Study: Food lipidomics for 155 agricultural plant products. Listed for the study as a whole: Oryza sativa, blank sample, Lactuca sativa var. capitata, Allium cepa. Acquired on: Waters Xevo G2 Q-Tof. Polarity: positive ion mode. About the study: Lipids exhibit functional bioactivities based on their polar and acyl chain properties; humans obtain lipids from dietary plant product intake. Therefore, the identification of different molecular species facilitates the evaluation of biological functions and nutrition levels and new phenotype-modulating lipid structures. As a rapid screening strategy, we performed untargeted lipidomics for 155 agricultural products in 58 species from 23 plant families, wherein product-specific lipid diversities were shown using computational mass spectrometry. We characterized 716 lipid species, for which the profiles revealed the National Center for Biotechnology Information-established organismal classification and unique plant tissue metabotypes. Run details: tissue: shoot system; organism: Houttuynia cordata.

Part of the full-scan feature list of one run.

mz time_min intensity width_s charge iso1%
1246.060 10.60 1.1e3 9 - -
167.036 10.60 5.0e2 5 - -
986.910 10.60 4.1e2 4 - -
688.494 10.60 3.4e2 2 - -
948.895 10.60 3.0e2 5 - -
739.632 10.61 3.2e2 3 - -
155.119 10.61 4.7e2 2 - -
1261.066 10.61 7.3e2 1 - -
188.958 10.62 1.2e3 10 - -
872.584 10.62 1.1e3 2 - -
966.909 10.62 4.6e2 3 - -
171.150 10.62 4.4e2 1 - -
151.122 10.62 3.4e2 2 - -
966.891 10.62 4.5e2 3 - -
207.158 10.62 4.4e2 9 - -
949.897 10.63 8.9e2 3 - -
1245.047 10.63 6.8e2 7 - -
956.923 10.63 4.6e2 3 - -
1032.973 10.64 7.9e2 4 1 62
918.854 10.64 6.5e2 4 - -
427.381 10.64 6.0e2 3 - -
279.159 10.64 4.8e2 5 - -
966.873 10.64 4.5e2 4 - -
1247.060 10.64 4.3e2 5 - -
167.031 10.64 4.2e2 4 - -
782.572 10.64 3.1e2 5 - -
967.894 10.65 5.4e2 4 - -
375.325 10.65 4.8e2 9 - -
392.276 10.65 4.5e2 6 - -
375.317 10.66 6.7e2 5 - -
917.825 10.67 1.6e3 6 1 50
1028.951 10.67 1.0e3 6 1 70
941.911 10.67 5.7e2 7 - -
301.214 10.67 5.0e2 6 - -
156.139 10.67 3.1e2 5 - -
968.889 10.68 7.0e2 4 1 65
927.893 10.68 5.2e2 4 - -
555.455 10.68 5.1e2 5 - -
125.108 10.68 5.0e2 6 - -
1032.986 10.68 8.6e2 4 - -
982.900 10.68 7.9e2 6 - -
556.480 10.68 7.0e2 3 - -
927.875 10.68 4.6e2 3 - -
940.901 10.69 9.4e2 7 - -
983.926 10.69 8.2e2 4 - -
617.631 10.69 4.5e2 5 - -
933.800 10.69 4.2e2 6 - -
536.443 10.69 4.0e2 5 - -
936.893 10.70 7.6e2 7 - -
926.886 10.70 7.0e2 8 - -
1042.988 10.70 6.0e2 4 - -
873.567 10.70 3.5e2 6 - -
919.813 10.70 3.0e2 4 - -
1219.004 10.71 6.3e2 5 - -
1055.968 10.72 1.3e3 6 - -
555.485 10.72 8.3e2 5 - -
170.128 10.73 1.2e3 4 - -
111.092 10.73 7.9e2 10 - -
1059.988 10.73 5.8e2 4 - -
171.149 10.73 5.1e2 8 - -
964.934 10.73 3.8e2 6 - -
962.907 10.74 1.4e3 5 1 60
989.931 10.75 8.1e2 9 - -
937.889 10.75 5.0e2 3 - -
1132.061 10.75 4.0e2 2 - -
1056.976 10.75 1.8e3 5 - -
1131.005 10.75 4.0e2 4 - -
142.122 10.75 3.4e2 1 - -
1059.004 10.76 9.8e2 7 1 40
569.504 10.76 5.3e2 3 - -
1128.080 10.76 5.2e2 3 - -
1043.955 10.76 4.1e2 4 - -
1035.877 10.76 3.0e2 4 - -
955.909 10.76 4.1e2 3 - -
137.109 10.76 4.0e2 1 - -
1020.897 10.76 3.4e2 6 - -
988.920 10.77 1.2e3 3 - -
1057.992 10.77 8.9e2 4 - -
207.165 10.77 2.7e2 3 - -
169.134 10.78 1.2e3 16 - -
1131.023 10.78 4.6e2 2 - -
690.522 10.78 2.9e2 6 - -
1127.051 10.79 1.3e3 4 - -
1220.059 10.79 3.7e2 3 - -
872.577 10.79 1.3e3 13 - -
1057.012 10.79 6.8e2 3 - -
1017.973 10.79 5.9e2 2 - -
893.540 10.79 2.8e2 3 - -
118.086 10.80 4.5e2 3 - -
139.128 10.80 3.6e2 4 - -
171.138 10.80 2.8e2 3 - -
167.034 10.80 3.2e2 6 - -
237.184 10.80 2.8e2 4 - -
1003.923 10.81 3.2e2 2 - -
431.384 10.81 2.7e2 4 - -
1127.072 10.81 6.7e2 2 - -
1233.046 10.81 3.3e2 4 - -
1043.964 10.81 3.0e2 1 - -
988.949 10.81 1.0e3 3 - -
389.343 10.81 9.5e2 3 - -
362.309 10.81 3.4e2 3 - -
190.957 10.82 9.6e2 6 - -
962.906 10.82 6.3e2 1 - -
285.219 10.82 2.8e2 2 - -
988.920 10.82 6.9e2 3 - -
1082.967 10.82 2.9e2 3 - -
139.121 10.83 7.7e2 3 - -
1234.083 10.83 5.6e2 1 - -
183.143 10.83 5.6e2 2 - -
1029.970 10.83 4.5e2 2 - -
128.107 10.84 4.5e2 5 - -
1084.024 10.85 3.9e2 2 - -
1029.959 10.85 3.6e2 2 - -
151.122 10.85 3.0e2 3 - -
427.381 10.85 6.8e2 2 - -
1275.133 10.85 3.6e2 2 - -
541.457 10.85 3.6e2 3 - -
1081.996 10.85 5.8e2 5 - -
1233.102 10.86 7.7e2 6 1 85
1014.970 10.86 6.5e2 2 - -
1090.985 10.86 4.8e2 4 - -
1057.975 10.86 4.2e2 2 - -
536.439 10.86 3.2e2 3 - -
190.957 10.86 7.8e2 2 - -
139.125 10.86 3.7e2 6 - -
167.036 10.86 2.8e2 3 - -
570.506 10.87 3.2e2 2 - -
1112.023 10.87 3.7e2 3 - -
1128.114 10.87 2.7e2 3 - -
1014.952 10.88 7.6e2 4 - -
147.932 10.88 1.3e3 24 - -
169.132 10.88 1.0e3 3 - -
569.484 10.88 6.5e2 2 - -
129.102 10.88 4.8e2 4 - -
171.152 10.88 4.6e2 5 - -
301.215 10.88 4.6e2 6 - -
1068.995 10.88 3.5e2 3 - -
114.090 10.89 3.4e2 3 - -
1260.095 10.89 3.0e2 3 - -
1127.068 10.89 6.2e2 6 - -
862.855 10.89 1.6e3 3 1 53
1014.928 10.89 9.6e2 3 1 49
1088.036 10.89 5.3e2 3 - -
390.340 10.89 4.4e2 3 - -
125.111 10.89 2.9e2 3 - -
1042.968 10.90 1.4e3 3 1 29
888.864 10.90 6.8e2 3 - -
301.221 10.90 4.1e2 3 - -
690.498 10.90 3.9e2 2 - -
167.034 10.90 3.8e2 3 - -
1089.966 10.90 3.8e2 2 - -
1087.057 10.90 8.8e2 3 - -
171.142 10.90 6.2e2 1 - -
1084.001 10.90 5.7e2 2 - -
417.375 10.90 3.3e2 3 - -
389.341 10.91 1.3e3 5 - -
1126.053 10.91 6.4e2 4 - -
888.876 10.91 5.4e2 4 - -
931.844 10.91 3.7e2 2 - -
1015.978 10.91 3.1e2 3 - -
872.571 10.91 9.4e2 5 - -
190.961 10.91 9.4e2 6 - -
279.156 10.91 2.9e2 5 - -
391.284 10.92 1.8e3 10 1 27
125.107 10.92 4.4e2 5 - -
904.902 10.92 3.6e2 5 - -
950.909 10.92 3.5e2 3 1 67
1260.108 10.92 4.7e2 2 - -
1112.048 10.92 3.8e2 2 - -
1082.984 10.92 3.6e2 1 - -
1087.021 10.93 1.3e3 6 - -
969.932 10.93 5.9e2 3 - -
929.892 10.93 4.6e2 2 - -
1247.089 10.93 4.7e2 2 - -
928.898 10.93 1.8e3 4 1 26
169.137 10.93 1.0e3 1 - -
1128.071 10.93 3.6e2 1 - -
889.893 10.94 4.7e2 2 - -
114.094 10.94 3.5e2 3 - -
1233.076 10.94 3.4e2 3 - -
873.605 10.94 2.7e2 3 - -
969.947 10.94 7.8e2 2 - -
967.914 10.95 1.6e3 5 - -
968.932 10.95 1.3e3 5 - -
915.864 10.95 1.2e3 1 - -
362.311 10.95 1.1e3 4 - -
932.854 10.95 5.9e2 3 - -
1015.945 10.95 5.6e2 2 1 85
970.935 10.95 4.2e2 2 - -
951.896 10.95 3.2e2 2 - -
872.585 10.95 1.0e3 2 - -
127.076 10.96 2.8e2 2 - -
362.316 10.96 8.8e2 4 - -
954.904 10.96 4.9e2 2 - -
301.216 10.96 4.0e2 2 - -
536.426 10.96 3.1e2 3 - -
1042.958 10.97 6.1e2 2 - -
955.925 10.97 3.7e2 7 - -
125.109 10.97 5.4e2 1 - -
167.036 10.97 5.2e2 5 - -
151.121 10.97 3.3e2 1 - -
914.881 10.97 1.0e3 3 - -
915.904 10.97 8.4e2 1 - -
111.091 10.97 7.8e2 5 - -
171.147 10.97 5.5e2 3 - -
139.123 10.97 4.3e2 2 - -
570.493 10.98 1.0e3 5 - -
183.149 10.98 6.9e2 6 - -
996.931 10.98 4.0e2 1 - -
929.894 10.98 3.9e2 2 - -
951.916 10.98 3.2e2 2 - -
279.163 10.98 3.1e2 7 - -
570.501 10.99 1.1e3 3 - -
167.033 10.99 4.1e2 2 - -
151.125 10.99 3.6e2 3 - -
873.557 10.99 3.6e2 2 - -
137.105 10.99 3.0e2 2 - -
1015.934 10.99 9.4e2 2 - -
1274.081 10.99 3.1e2 2 - -
1273.102 10.99 2.9e2 2 - -
427.375 11.00 8.0e2 1 - -
1249.078 11.00 6.7e2 2 - -
171.151 11.00 3.8e2 3 - -
142.123 11.00 3.2e2 2 - -
872.573 11.00 1.6e3 6 - -
111.090 11.00 5.6e2 2 - -
391.285 11.01 1.6e3 10 - -
155.114 11.01 4.1e2 3 - -
956.925 11.01 2.9e2 6 - -
915.883 11.01 9.6e2 5 - -
914.897 11.01 9.0e2 2 - -
571.505 11.01 3.5e2 2 - -
1247.085 11.01 8.2e2 5 - -
139.119 11.01 5.2e2 3 - -
199.167 11.01 3.4e2 3 - -
536.433 11.02 4.0e2 2 - -
309.224 11.02 3.7e2 2 - -
362.308 11.02 7.9e2 2 - -
118.087 11.02 3.6e2 8 - -
129.105 11.02 3.6e2 3 - -
125.105 11.03 4.3e2 4 - -
914.884 11.03 1.1e3 3 - -
976.913 11.04 3.2e2 2 - -
1250.084 11.04 3.0e2 2 - -
873.603 11.04 2.8e2 2 - -
987.866 11.05 3.6e2 3 - -
871.566 11.05 1.3e3 2 - -
1248.081 11.05 1.2e3 3 - -
1274.092 11.05 3.6e2 4 - -
1014.951 11.05 2.8e2 2 - -
279.160 11.05 5.9e2 1 - -
1247.113 11.05 2.9e2 3 - -
151.123 11.06 3.1e2 5 - -
171.148 11.07 5.5e2 4 - -
873.580 11.07 4.5e2 2 - -
392.293 11.07 3.7e2 2 - -
170.128 11.07 1.4e3 6 - -
1247.069 11.07 1.3e3 4 - -
427.379 11.07 7.2e2 5 - -
570.494 11.07 3.3e2 1 - -
111.089 11.08 6.4e2 3 - -
1034.988 11.08 6.2e2 1 - -
128.109 11.09 4.2e2 6 - -
129.098 11.09 3.7e2 3 - -
149.023 11.09 1.2e3 21 - -
1035.992 11.09 4.8e2 2 - -
114.090 11.09 3.6e2 8 - -
758.570 11.10 6.3e2 2 1 20
1248.086 11.10 5.3e2 4 - -
151.119 11.10 4.8e2 5 - -
198.158 11.10 2.8e2 3 - -
1037.015 11.11 3.6e2 1 - -
1035.018 11.11 7.6e2 3 - -
780.564 11.11 4.5e2 1 - -
251.183 11.11 4.0e2 3 - -
1061.020 11.12 8.2e2 2 - -
1063.025 11.12 5.8e2 2 - -
1274.132 11.12 3.9e2 1 - -
1247.069 11.13 5.9e2 2 - -
389.336 11.13 4.3e2 2 - -
760.584 11.13 5.6e2 2 - -
1273.057 11.13 3.3e2 1 - -
392.288 11.13 5.6e2 5 - -
279.160 11.13 4.8e2 3 - -
569.495 11.13 3.6e2 2 - -
427.355 11.13 3.2e2 1 - -
241.200 11.13 2.7e2 1 - -
940.899 11.14 1.2e3 2 - -
1087.051 11.14 6.0e2 3 - -
167.037 11.14 5.9e2 4 - -
1062.025 11.14 1.0e3 4 - -
156.139 11.14 4.0e2 1 - -
1035.015 11.15 8.8e2 2 1 82
1061.042 11.15 1.4e3 2 - -
873.580 11.15 4.9e2 3 - -
338.343 11.15 3.4e2 1 - -
1077.037 11.15 2.8e2 2 - -
1061.008 11.16 7.2e2 2 - -
1248.088 11.17 3.6e2 1 - -
171.151 11.17 4.5e2 5 - -
583.504 11.18 5.3e2 6 - -
118.088 11.18 3.3e2 2 - -
209.081 11.18 2.9e2 2 - -
450.363 11.18 2.8e2 4 - -
167.033 11.19 5.3e2 3 - -
1063.034 11.19 4.8e2 4 - -
301.218 11.19 5.1e2 9 - -
994.935 11.19 2.9e2 2 - -
169.133 11.19 1.2e3 2 - -
1071.992 11.19 4.1e2 3 - -
125.105 11.20 6.9e2 2 - -
1087.032 11.20 5.9e2 4 - -
945.862 11.20 7.9e2 3 - -
279.094 11.20 3.8e2 2 - -
171.131 11.20 3.1e2 2 - -
128.110 11.20 3.1e2 1 - -
984.964 11.20 3.0e2 2 - -
969.887 11.21 4.3e2 2 - -
954.919 11.21 4.2e2 2 - -
964.907 11.21 3.4e2 2 - -
942.914 11.21 2.0e3 7 1 28
871.574 11.21 1.9e3 16 - -
361.314 11.22 1.3e3 3 - -
1068.018 11.22 6.8e2 4 - -
279.159 11.22 4.2e2 4 - -
137.104 11.22 4.1e2 2 - -
183.148 11.22 6.2e2 7 - -
990.951 11.22 6.0e2 2 - -
965.925 11.22 4.4e2 3 - -
1084.011 11.22 4.3e2 1 - -
1056.995 11.22 3.4e2 3 - -
1058.009 11.22 4.0e2 3 - -
981.930 11.23 1.4e3 5 - -
1085.037 11.23 5.2e2 6 - -
946.853 11.23 4.8e2 2 - -
129.103 11.23 4.8e2 3 - -
1010.936 11.23 3.7e2 2 - -
128.106 11.23 3.2e2 3 - -
981.945 11.23 1.5e3 2 - -
139.126 11.23 3.9e2 2 - -
782.579 11.23 2.8e2 2 - -
171.147 11.24 6.4e2 3 - -
1085.012 11.24 6.0e2 2 - -
338.337 11.24 5.2e2 2 - -
997.955 11.24 2.8e2 2 - -
130.050 11.24 5.4e2 1 - -
964.930 11.24 5.3e2 3 - -
968.915 11.24 2.9e2 4 - -
251.131 11.24 2.7e2 2 - -
1043.982 11.25 1.9e3 6 - -
982.945 11.25 1.6e3 2 - -
170.129 11.25 1.5e3 11 - -
1071.005 11.25 4.1e2 6 - -
207.156 11.25 3.6e2 5 - -
1044.972 11.25 9.0e2 4 1 29
1016.959 11.25 6.2e2 6 1 61
983.967 11.25 6.1e2 3 - -
183.146 11.25 5.8e2 2 - -
969.920 11.25 4.0e2 2 - -
114.087 11.26 3.9e2 4 - -
990.940 11.26 1.1e3 2 1 68
1086.022 11.26 4.4e2 3 - -
757.628 11.26 4.7e2 2 - -
170.122 11.27 1.3e3 2 - -
1017.968 11.27 1.1e3 1 - -
946.867 11.27 5.2e2 2 - -
389.342 11.27 3.9e2 3 - -
1084.014 11.27 3.4e2 4 - -
873.571 11.27 5.4e2 2 - -
1069.036 11.27 3.2e2 3 - -
943.934 11.27 3.2e2 2 - -
991.934 11.28 7.9e2 3 1 48
991.976 11.28 4.6e2 1 - -
983.956 11.28 4.0e2 3 - -
391.282 11.28 2.0e3 8 - -
111.091 11.28 9.2e2 5 - -
964.941 11.28 7.0e2 3 - -
1088.030 11.28 3.9e2 6 - -
1157.906 11.28 3.3e2 3 - -
155.117 11.28 3.1e2 5 - -
219.175 11.28 3.0e2 3 - -
125.107 11.29 6.5e2 14 - -
1044.991 11.29 5.8e2 2 - -
419.319 11.29 4.7e2 3 - -
1261.113 11.29 2.9e2 3 - -
1073.001 11.29 2.8e2 1 - -
392.291 11.29 1.1e3 2 - -
251.187 11.29 2.8e2 3 - -
139.123 11.30 4.6e2 3 - -
1031.980 11.30 3.6e2 1 - -
1069.015 11.30 5.1e2 3 - -
114.090 11.30 3.6e2 2 - -
149.924 11.30 4.4e2 2 - -
1194.089 11.30 4.3e2 3 - -
945.868 11.31 3.0e2 3 - -
1045.969 11.31 2.9e2 3 - -
362.309 11.31 1.2e3 1 - -
872.559 11.31 9.8e2 2 - -
688.491 11.31 4.3e2 2 - -
543.490 11.31 2.8e2 1 - -
